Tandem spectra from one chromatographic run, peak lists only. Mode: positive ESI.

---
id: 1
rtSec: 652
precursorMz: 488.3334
peakList:
  - [177.1121, 9]
  - [421.2381, 9]
  - [485.3902, 8]
  - [488.3307, 100]

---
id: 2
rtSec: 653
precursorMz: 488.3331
peakList:
  - [133.0856, 8]
  - [166.0899, 8]
  - [437.2317, 10]
  - [488.3332, 100]

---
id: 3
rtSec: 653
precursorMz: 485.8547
peakList:
  - [133.0849, 75]
  - [144.0807, 63]
  - [177.1115, 36]
  - [481.2567, 46]
  - [483.3642, 100]

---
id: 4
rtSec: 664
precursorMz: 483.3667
peakList:
  - [483.3636, 100]

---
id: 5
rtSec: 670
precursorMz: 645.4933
peakList:
  - [643.4725, 15]
  - [645.4903, 100]

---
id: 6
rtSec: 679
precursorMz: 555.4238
peakList:
  - [553.4047, 5]
  - [555.4205, 100]

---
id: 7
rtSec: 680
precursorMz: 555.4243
peakList:
  - [553.4028, 3]
  - [555.4202, 100]

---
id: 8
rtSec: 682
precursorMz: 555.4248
peakList:
  - [250.2518, 7]
  - [555.4205, 100]

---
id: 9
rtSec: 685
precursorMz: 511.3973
peakList:
  - [509.3806, 2]
  - [511.3974, 100]

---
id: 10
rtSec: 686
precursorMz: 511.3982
peakList:
  - [508.5499, 1]
  - [511.3970, 100]

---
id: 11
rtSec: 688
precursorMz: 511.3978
peakList:
  - [508.5481, 5]
  - [509.5689, 3]
  - [511.3969, 100]

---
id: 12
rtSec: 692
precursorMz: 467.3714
peakList:
  - [467.3700, 100]

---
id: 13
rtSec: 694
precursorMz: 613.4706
peakList:
  - [199.1687, 14]
  - [200.1743, 5]
  - [613.4628, 100]

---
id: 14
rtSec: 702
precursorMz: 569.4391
peakList:
  - [383.3281, 14]
  - [569.4359, 100]

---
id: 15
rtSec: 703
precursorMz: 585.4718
peakList:
  - [583.4512, 6]
  - [585.4679, 100]

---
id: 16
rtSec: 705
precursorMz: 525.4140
peakList:
  - [199.1711, 4]
  - [525.4097, 100]

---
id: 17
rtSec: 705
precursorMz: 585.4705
peakList:
  - [583.4465, 19]
  - [585.4648, 100]

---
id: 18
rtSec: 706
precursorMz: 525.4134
peakList:
  - [524.8696, 2]
  - [525.4106, 100]

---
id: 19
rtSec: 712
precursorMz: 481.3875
peakList:
  - [481.3850, 100]

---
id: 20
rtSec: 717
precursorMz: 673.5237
peakList:
  - [670.4988, 3]
  - [670.9593, 3]
  - [671.5000, 6]
  - [673.5218, 100]

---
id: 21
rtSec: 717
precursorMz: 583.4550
peakList:
  - [583.4534, 100]

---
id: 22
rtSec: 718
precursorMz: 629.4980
peakList:
  - [627.4819, 1]
  - [629.4964, 100]

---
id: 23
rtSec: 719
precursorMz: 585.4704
peakList:
  - [583.4526, 19]
  - [585.4694, 100]

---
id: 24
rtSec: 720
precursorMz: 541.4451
peakList:
  - [539.4260, 2]
  - [539.5947, 1]
  - [541.4436, 100]

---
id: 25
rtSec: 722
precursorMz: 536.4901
peakList:
  - [133.0851, 52]
  - [134.0900, 25]
  - [151.0918, 29]
  - [171.1369, 61]
  - [177.1117, 41]
  - [185.1531, 39]
  - [195.1207, 22]
  - [199.1675, 100]
  - [200.1721, 33]
  - [239.1477, 56]

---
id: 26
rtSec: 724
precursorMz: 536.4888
peakList:
  - [109.1021, 12]
  - [171.1383, 100]
  - [172.1414, 19]
  - [199.1664, 44]

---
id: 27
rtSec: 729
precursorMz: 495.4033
peakList:
  - [494.5660, 4]
  - [495.4042, 100]
  - [495.5734, 3]

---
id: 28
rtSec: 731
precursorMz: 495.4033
peakList:
  - [494.5671, 5]
  - [495.4031, 100]
  - [495.5590, 3]

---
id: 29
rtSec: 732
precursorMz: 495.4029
peakList:
  - [494.5618, 4]
  - [495.4033, 100]

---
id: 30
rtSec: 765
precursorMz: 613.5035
peakList:
  - [613.4968, 100]

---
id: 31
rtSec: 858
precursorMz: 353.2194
peakList:
  - [124.0871, 14]
  - [148.0866, 48]
  - [149.0881, 7]
  - [189.1173, 4]
  - [230.1396, 100]
  - [231.1420, 11]
  - [254.1386, 5]
  - [271.1651, 8]

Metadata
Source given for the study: Homo sapiens
Mass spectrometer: maXis
Sample: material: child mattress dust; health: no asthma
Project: Mattress Dust
Accession: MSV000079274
